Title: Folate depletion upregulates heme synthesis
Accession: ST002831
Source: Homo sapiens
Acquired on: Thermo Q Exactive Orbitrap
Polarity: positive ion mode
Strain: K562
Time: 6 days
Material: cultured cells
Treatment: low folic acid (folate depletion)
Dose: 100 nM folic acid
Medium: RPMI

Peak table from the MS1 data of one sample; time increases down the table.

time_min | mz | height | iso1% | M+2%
6.58 | 403.098 | 8.0e5 | - | -
6.58 | 215.067 | 7.6e5 | - | -
6.58 | 268.103 | 7.1e5 | - | -
6.58 | 243.098 | 6.4e5 | - | -
6.58 | 259.093 | 6.2e5 | - | -
6.58 | 211.072 | 6.2e5 | - | -
6.58 | 301.103 | 6.1e5 | - | -
6.58 | 233.077 | 5.3e5 | - | -
6.58 | 199.072 | 5.2e5 | - | -
6.58 | 191.066 | 4.9e5 | - | -
6.58 | 431.130 | 4.4e5 | - | -
6.58 | 269.077 | 4.0e5 | - | -
6.58 | 197.056 | 4.0e5 | - | -
6.58 | 286.104 | 4.0e5 | - | -
6.58 | 266.114 | 3.6e5 | - | -
6.58 | 248.113 | 3.4e5 | - | -
6.58 | 262.092 | 3.2e5 | - | -
6.58 | 115.123 | 3.2e5 | - | -
6.58 | 315.119 | 2.7e5 | - | -
6.58 | 411.125 | 2.6e5 | - | -
6.58 | 284.088 | 2.6e5 | - | -
6.58 | 356.109 | 2.4e5 | - | -
6.58 | 212.103 | 2.4e5 | - | -
6.58 | 285.072 | 2.1e5 | - | -
6.58 | 343.113 | 2.1e5 | - | -
6.58 | 238.082 | 2.0e5 | - | -
6.58 | 270.061 | 1.9e5 | - | -
6.58 | 287.124 | 1.8e5 | - | -
6.58 | 248.077 | 1.8e5 | - | -
6.58 | 303.118 | 1.7e5 | - | -
6.58 | 371.193 | 1.7e5 | - | -
6.58 | 283.092 | 1.7e5 | - | -
6.58 | 292.103 | 1.7e5 | - | -
6.58 | 223.071 | 1.5e5 | - | -
6.58 | 420.319 | 1.4e5 | - | -
6.58 | 350.108 | 1.3e5 | - | -
6.61 | 229.082 | 9.6e5 | - | -
6.61 | 113.035 | 9.6e5 | - | -
6.61 | 228.051 | 9.2e5 | - | -
6.61 | 220.082 | 9.0e5 | - | -
6.61 | 184.108 | 8.7e5 | - | -
6.61 | 376.088 | 8.3e5 | - | -
6.61 | 170.093 | 8.1e5 | - | -
6.61 | 460.145 | 7.8e5 | - | -
6.61 | 257.077 | 7.7e5 | - | -
6.61 | 358.077 | 7.3e5 | - | -
6.61 | 154.050 | 7.2e5 | - | -
6.61 | 418.098 | 6.7e5 | - | -
6.61 | 402.140 | 6.1e5 | - | -
6.61 | 305.098 | 5.9e5 | - | -
6.61 | 234.061 | 5.9e5 | - | -
6.61 | 216.051 | 5.7e5 | - | -
6.61 | 212.056 | 5.5e5 | - | -
6.61 | 386.072 | 5.4e5 | - | -
6.61 | 226.071 | 5.2e5 | - | -
6.61 | 172.061 | 4.9e5 | - | -
6.61 | 478.102 | 4.7e5 | - | -
6.61 | 373.014 | 4.6e5 | - | -
6.61 | 359.060 | 4.4e5 | - | -
6.61 | 276.071 | 4.4e5 | - | -
6.61 | 387.104 | 4.4e5 | - | -
6.61 | 273.072 | 4.3e5 | - | -
6.61 | 297.024 | 4.2e5 | - | -
6.61 | 404.119 | 3.9e5 | - | -
6.61 | 302.087 | 3.9e5 | - | -
6.61 | 315.082 | 3.6e5 | - | -
6.61 | 182.045 | 3.5e5 | - | -
6.61 | 430.098 | 3.5e5 | - | -
6.61 | 128.034 | 3.2e5 | - | -
6.61 | 408.054 | 3.2e5 | - | -
6.61 | 309.108 | 3.2e5 | - | -
6.61 | 245.077 | 3.1e5 | - | -
6.61 | 292.066 | 3.0e5 | - | -
6.61 | 317.049 | 3.0e5 | - | -
6.61 | 354.103 | 3.0e5 | - | -
6.61 | 328.066 | 3.0e5 | - | -
6.61 | 355.075 | 2.8e5 | - | -
6.61 | 252.072 | 2.8e5 | - | -
6.61 | 288.071 | 2.7e5 | - | -
6.61 | 125.035 | 2.7e5 | - | -
6.61 | 119.082 | 2.6e5 | - | -
6.61 | 266.087 | 2.5e5 | - | -
6.61 | 318.082 | 2.5e5 | - | -
6.61 | 111.008 | 2.5e5 | - | -
6.61 | 235.093 | 2.4e5 | - | -
6.61 | 404.083 | 2.4e5 | - | -
6.61 | 327.083 | 2.3e5 | - | -
6.61 | 193.061 | 2.3e5 | - | -
6.61 | 272.089 | 2.3e5 | - | -
6.61 | 320.098 | 2.2e5 | - | -
6.61 | 261.072 | 2.2e5 | - | -
6.61 | 265.093 | 2.2e5 | - | -
6.61 | 241.034 | 2.1e5 | - | -
6.61 | 582.130 | 2.1e5 | - | -
6.61 | 384.140 | 2.0e5 | - | -
6.61 | 424.109 | 1.9e5 | - | -
6.61 | 174.040 | 1.9e5 | - | -
6.61 | 446.092 | 1.9e5 | - | -
6.61 | 348.093 | 1.8e5 | - | -
6.61 | 313.103 | 1.8e5 | - | -
6.61 | 360.093 | 1.8e5 | - | -
6.61 | 240.050 | 1.8e5 | - | -
6.61 | 364.088 | 1.7e5 | - | -
6.61 | 304.066 | 1.7e5 | - | -
6.61 | 319.114 | 1.6e5 | - | -
6.61 | 324.092 | 1.6e5 | - | -
6.61 | 347.108 | 1.6e5 | - | -
6.61 | 132.066 | 1.4e5 | - | -
6.61 | 357.093 | 1.4e5 | - | -
6.61 | 341.098 | 1.3e5 | - | -
6.61 | 422.130 | 1.2e5 | - | -
6.61 | 300.119 | 1.2e5 | - | -
6.61 | 88.076 | 1.2e5 | - | -
6.61 | 100.039 | 1.2e5 | - | -
6.61 | 343.077 | 1.2e5 | - | -
6.61 | 152.034 | 1.2e5 | - | -
6.65 | 258.061 | 7.8e5 | - | -
6.65 | 139.050 | 7.5e5 | - | -
6.65 | 232.108 | 6.0e5 | - | -
6.65 | 394.098 | 6.0e5 | - | -
6.65 | 290.087 | 5.8e5 | - | -
6.65 | 244.093 | 3.8e5 | - | -
6.65 | 154.014 | 3.6e5 | - | -
6.65 | 339.103 | 3.4e5 | - | -
6.65 | 206.066 | 3.4e5 | - | -
6.65 | 476.104 | 2.9e5 | - | -
6.65 | 255.061 | 2.8e5 | - | -
6.65 | 246.061 | 2.8e5 | - | -
6.65 | 317.098 | 2.7e5 | - | -
6.65 | 362.072 | 2.7e5 | - | -
6.65 | 298.055 | 2.7e5 | - | -
6.65 | 168.029 | 2.6e5 | - | -
6.65 | 342.082 | 2.5e5 | - | -
6.65 | 300.071 | 2.0e5 | - | -
6.65 | 187.024 | 2.0e5 | - | -
6.65 | 90.055 | 2.0e5 | - | -
6.65 | 304.103 | 1.9e5 | - | -
6.65 | 166.098 | 1.8e5 | - | -
6.65 | 86.060 | 1.8e5 | - | -
6.65 | 312.070 | 1.8e5 | - | -
6.65 | 344.098 | 1.7e5 | - | -
6.65 | 316.066 | 1.6e5 | - | -
6.65 | 375.056 | 1.5e5 | - | -
6.65 | 243.061 | 1.5e5 | - | -
6.65 | 322.103 | 1.4e5 | - | -
6.65 | 406.098 | 1.3e5 | - | -
6.65 | 319.077 | 1.3e5 | - | -
6.65 | 170.081 | 1.3e5 | - | -
6.65 | 281.134 | 1.2e5 | - | -
6.69 | 190.108 | 1.2e6 | - | -
6.69 | 356.061 | 1.2e6 | 11 | -
6.69 | 417.067 | 1.0e6 | 21 | -
6.69 | 225.040 | 9.7e5 | - | -
6.69 | 402.103 | 9.1e5 | - | -
6.69 | 143.034 | 8.8e5 | - | -
6.69 | 379.027 | 8.2e5 | - | -
6.69 | 171.029 | 7.8e5 | - | -
6.69 | 299.087 | 6.9e5 | - | -
6.69 | 193.022 | 4.8e5 | - | -
6.69 | 434.094 | 4.8e5 | - | -
6.69 | 373.088 | 4.6e5 | - | -
6.69 | 439.049 | 4.5e5 | - | -
6.69 | 462.125 | 3.3e5 | - | -
6.69 | 401.119 | 3.3e5 | - | -
6.69 | 134.081 | 3.0e5 | - | -
6.69 | 462.088 | 2.8e5 | - | -
6.69 | 359.108 | 2.8e5 | - | -
6.69 | 345.045 | 2.7e5 | - | -
6.69 | 475.120 | 2.6e5 | - | -
6.69 | 180.030 | 2.5e5 | - | -
6.69 | 219.061 | 2.4e5 | - | -
6.69 | 139.003 | 2.3e5 | - | -
6.69 | 415.018 | 2.2e5 | - | -
6.69 | 399.054 | 2.2e5 | - | -
6.69 | 420.114 | 2.0e5 | - | -
6.69 | 255.050 | 1.9e5 | - | -
6.69 | 380.059 | 1.9e5 | - | -
6.69 | 297.072 | 1.7e5 | - | -
6.69 | 275.074 | 1.7e5 | - | -
6.69 | 244.043 | 1.6e5 | - | -
6.69 | 322.077 | 1.4e5 | - | -
6.69 | 221.077 | 1.4e5 | - | -
6.69 | 167.082 | 1.1e5 | - | -
6.72 | 158.045 | 1.2e6 | - | -
6.72 | 378.043 | 8.1e5 | 12 | -
6.72 | 289.103 | 6.9e5 | - | -
6.72 | 338.051 | 5.2e5 | - | -
6.72 | 226.033 | 2.3e5 | - | -
6.72 | 261.090 | 2.1e5 | - | -
6.72 | 137.071 | 2.0e5 | - | -
6.72 | 249.006 | 1.8e5 | - | -
6.72 | 276.035 | 1.6e5 | - | -
6.72 | 220.045 | 1.6e5 | - | -
6.72 | 141.018 | 1.5e5 | - | -
6.72 | 113.023 | 1.4e5 | - | -
6.72 | 275.051 | 1.4e5 | - | -
6.72 | 370.991 | 1.4e5 | - | -
6.72 | 252.048 | 1.3e5 | - | -
6.76 | 166.108 | 1.1e6 | - | -
6.76 | 230.066 | 1.0e6 | 12 | -
6.76 | 233.003 | 7.5e5 | - | -
6.76 | 227.064 | 6.6e5 | - | -
6.76 | 311.086 | 4.1e5 | - | -
6.76 | 308.061 | 3.5e5 | - | -
6.76 | 287.038 | 3.2e5 | - | -
6.76 | 261.145 | 3.1e5 | - | -
6.76 | 254.064 | 3.1e5 | - | -
6.76 | 282.082 | 2.7e5 | - | -
6.76 | 202.035 | 2.7e5 | - | -
6.76 | 249.108 | 2.6e5 | - | -
6.76 | 366.043 | 2.4e5 | - | -
6.76 | 203.139 | 2.3e5 | - | -
6.76 | 259.056 | 1.9e5 | - | -
6.76 | 231.996 | 1.8e5 | - | -
6.76 | 154.134 | 1.3e5 | - | -
6.76 | 281.038 | 1.1e5 | - | -
6.76 | 248.977 | 1.1e5 | - | -
6.76 | 267.061 | 1.1e5 | - | -
6.76 | 153.066 | 1.0e5 | - | -
6.79 | 205.082 | 1.4e6 | - | -
6.79 | 191.103 | 7.9e5 | - | -
6.79 | 204.087 | 4.8e5 | - | -
6.79 | 202.119 | 4.2e5 | - | -
6.79 | 260.075 | 3.8e5 | - | -
6.79 | 307.093 | 3.1e5 | - | -
6.79 | 198.124 | 2.6e5 | - | -
6.79 | 242.030 | 2.4e5 | - | -
6.79 | 102.128 | 2.2e5 | - | -
6.79 | 284.074 | 2.1e5 | - | -
6.79 | 136.003 | 1.7e5 | - | -
6.79 | 388.086 | 1.6e5 | - | -
6.79 | 410.093 | 1.6e5 | - | -
6.79 | 261.121 | 1.6e5 | - | -
6.79 | 252.108 | 1.5e5 | - | -
6.79 | 762.591 | 1.5e5 | - | -
6.79 | 147.077 | 1.4e5 | - | -
6.79 | 225.051 | 1.3e5 | - | -
6.79 | 178.123 | 1.3e5 | - | -
6.79 | 249.061 | 1.2e5 | - | -
6.79 | 758.570 | 1.1e5 | - | -
6.79 | 782.570 | 1.1e5 | - | -
6.83 | 184.024 | 8.1e5 | - | -
6.83 | 199.083 | 7.3e5 | - | -
6.83 | 345.093 | 6.5e5 | - | -
6.83 | 146.045 | 6.0e5 | - | -
6.83 | 287.088 | 5.6e5 | - | -
6.83 | 208.024 | 4.3e5 | - | -
6.83 | 196.061 | 3.9e5 | - | -
6.83 | 153.027 | 3.0e5 | - | -
6.83 | 281.063 | 3.0e5 | - | -
6.83 | 367.075 | 2.1e5 | - | -
6.83 | 131.045 | 2.1e5 | - | -
6.83 | 126.055 | 1.8e5 | - | -
6.83 | 224.017 | 1.7e5 | - | -
6.83 | 331.114 | 1.6e5 | - | -
6.83 | 172.044 | 1.4e5 | - | -
6.83 | 250.140 | 1.3e5 | - | -
6.83 | 223.083 | 1.2e5 | - | -
6.83 | 119.085 | 1.1e5 | - | -
6.83 | 331.065 | 1.1e5 | - | -
6.83 | 153.030 | 1.0e5 | - | -
6.83 | 274.092 | 1.0e5 | - | -
6.87 | 311.037 | 9.1e5 | - | -
6.87 | 314.031 | 5.0e5 | - | -
6.87 | 247.042 | 4.7e5 | - | -
6.87 | 143.045 | 2.9e5 | - | -
6.87 | 130.086 | 2.7e5 | - | -
6.87 | 330.004 | 1.5e5 | - | -
6.87 | 408.114 | 1.5e5 | - | -
6.87 | 118.123 | 1.5e5 | - | -
6.87 | 190.035 | 1.1e5 | - | -
6.87 | 230.027 | 1.1e5 | - | -
6.90 | 271.045 | 1.1e6 | 12 | -
6.90 | 214.071 | 6.1e5 | - | -
6.90 | 194.049 | 5.4e5 | - | -
6.90 | 306.082 | 5.0e5 | - | -
6.90 | 392.119 | 2.2e5 | - | -
6.90 | 216.098 | 2.1e5 | - | -
6.90 | 239.019 | 1.8e5 | - | -
6.90 | 257.029 | 1.8e5 | - | -
6.90 | 366.103 | 1.7e5 | - | -
6.90 | 362.108 | 1.5e5 | - | -
6.90 | 423.104 | 1.4e5 | - | -
6.90 | 275.124 | 1.2e5 | - | -
6.90 | 213.040 | 1.2e5 | - | -
6.90 | 161.092 | 1.0e5 | - | -
6.90 | 302.087 | 1.0e5 | - | -
6.94 | 228.098 | 9.5e5 | 9 | -
6.94 | 232.082 | 6.9e5 | - | -
6.94 | 125.035 | 6.0e5 | - | -
6.94 | 307.114 | 5.5e5 | 14 | -
6.94 | 446.130 | 5.5e5 | - | -
6.94 | 218.114 | 5.3e5 | - | -
6.94 | 187.108 | 3.9e5 | - | -
6.94 | 399.145 | 3.7e5 | - | -
6.94 | 186.051 | 3.0e5 | - | -
6.94 | 178.071 | 2.8e5 | - | -
6.94 | 90.091 | 2.1e5 | - | -
6.94 | 436.109 | 1.8e5 | - | -
6.94 | 412.148 | 1.6e5 | - | -
6.94 | 322.161 | 1.4e5 | - | -
6.94 | 260.124 | 1.3e5 | - | -
6.94 | 218.103 | 1.3e5 | - | -
6.94 | 258.109 | 1.2e5 | - | -
6.94 | 194.066 | 1.1e5 | - | -
6.94 | 192.029 | 1.1e5 | - | -
6.94 | 270.218 | 1.1e5 | - | -
6.94 | 277.180 | 1.0e5 | - | -
6.97 | 290.135 | 1.3e6 | 11 | -
6.97 | 144.066 | 4.7e5 | - | -
6.97 | 231.145 | 2.6e5 | - | -
6.97 | 251.066 | 2.2e5 | - | -
6.97 | 190.083 | 2.0e5 | - | -
6.97 | 367.086 | 1.7e5 | - | -
6.97 | 276.119 | 1.7e5 | - | -
6.97 | 196.072 | 1.4e5 | - | -
6.97 | 357.114 | 1.3e5 | - | -
6.97 | 331.077 | 1.2e5 | - | -
6.97 | 758.569 | 1.0e5 | - | -
7.01 | 77.091 | 8.4e5 | - | -
7.01 | 272.088 | 3.7e5 | - | -
7.01 | 315.174 | 3.2e5 | - | -
7.01 | 211.012 | 2.6e5 | - | -
7.01 | 356.218 | 2.2e5 | - | -
7.01 | 200.165 | 1.8e5 | - | -
7.01 | 501.136 | 1.6e5 | - | -
7.01 | 146.981 | 1.2e5 | - | -
7.01 | 411.285 | 1.2e5 | - | -
7.01 | 123.097 | 1.1e5 | - | -
7.05 | 384.056 | 1.5e6 | 18 | -
7.05 | 118.050 | 1.2e6 | - | -
7.05 | 136.061 | 8.8e5 | - | -
7.05 | 406.038 | 2.5e5 | - | -
7.05 | 158.045 | 2.3e5 | - | -
7.05 | 240.034 | 1.8e5 | - | -
7.05 | 118.082 | 1.7e5 | - | -
7.05 | 221.056 | 1.5e5 | - | -
7.05 | 359.061 | 1.5e5 | - | -
7.05 | 283.091 | 1.4e5 | - | -
7.05 | 429.114 | 1.3e5 | - | -
7.05 | 732.555 | 1.3e5 | - | -
7.05 | 182.009 | 1.0e5 | - | -
7.08 | 134.061 | 5.3e5 | - | -
7.08 | 218.066 | 3.5e5 | - | -
7.08 | 315.130 | 3.2e5 | - | -
7.08 | 339.264 | 2.2e5 | - | -
7.08 | 338.342 | 2.1e5 | - | -
7.08 | 100.039 | 1.6e5 | - | -
7.08 | 133.058 | 1.4e5 | - | -
7.08 | 228.232 | 1.4e5 | - | -
7.08 | 234.185 | 1.2e5 | - | -
7.08 | 155.107 | 1.2e5 | - | -
7.12 | 200.056 | 1.0e6 | 10 | -
7.12 | 187.072 | 6.5e5 | - | -
7.12 | 215.066 | 5.1e5 | - | -
7.12 | 168.029 | 4.1e5 | - | -
7.12 | 172.133 | 3.0e5 | - | -
7.12 | 194.118 | 3.0e5 | - | -
7.12 | 200.103 | 2.9e5 | - | -
7.12 | 217.118 | 2.6e5 | - | -
7.12 | 122.024 | 2.4e5 | - | -
7.12 | 142.098 | 2.3e5 | - | -
7.12 | 373.086 | 2.1e5 | - | -
7.12 | 152.082 | 1.5e5 | - | -
7.12 | 150.019 | 1.4e5 | - | -
7.12 | 139.123 | 1.3e5 | - | -
7.12 | 404.119 | 1.3e5 | - | -
7.12 | 112.112 | 1.3e5 | - | -
7.12 | 224.056 | 1.2e5 | - | -
7.12 | 263.124 | 1.1e5 | - | -
7.12 | 180.029 | 1.1e5 | - | -
7.12 | 109.101 | 1.0e5 | - | -
7.16 | 277.103 | 9.7e5 | 11 | -
7.16 | 162.040 | 3.4e5 | - | -
7.16 | 174.076 | 3.0e5 | - | -
7.16 | 161.056 | 2.6e5 | - | -
7.16 | 189.179 | 1.8e5 | - | -
7.16 | 310.176 | 1.4e5 | - | -
7.16 | 136.022 | 1.1e5 | - | -
7.16 | 257.113 | 1.0e5 | - | -
7.16 | 172.072 | 1.0e5 | - | -
7.16 | 350.072 | 9.9e4 | - | -
7.19 | 184.061 | 1.0e6 | - | -
7.19 | 116.065 | 9.3e5 | - | -
7.19 | 371.108 | 1.6e5 | - | -
7.19 | 119.086 | 1.5e5 | - | -
7.19 | 163.133 | 1.4e5 | - | -
7.19 | 333.129 | 1.1e5 | - | -
7.19 | 171.138 | 1.0e5 | - | -
7.23 | 292.114 | 1.4e6 | 14 | -
7.23 | 116.103 | 7.2e5 | - | -
7.23 | 288.119 | 5.9e5 | 22 | -
7.23 | 121.081 | 2.8e5 | - | -
7.23 | 251.000 | 1.4e5 | - | -
7.23 | 82.014 | 1.3e5 | - | -
7.23 | 101.035 | 1.3e5 | - | -
7.23 | 301.053 | 1.2e5 | - | -
7.23 | 499.119 | 1.1e5 | - | -
7.26 | 170.093 | 6.1e5 | - | -
7.26 | 299.087 | 5.4e5 | - | -
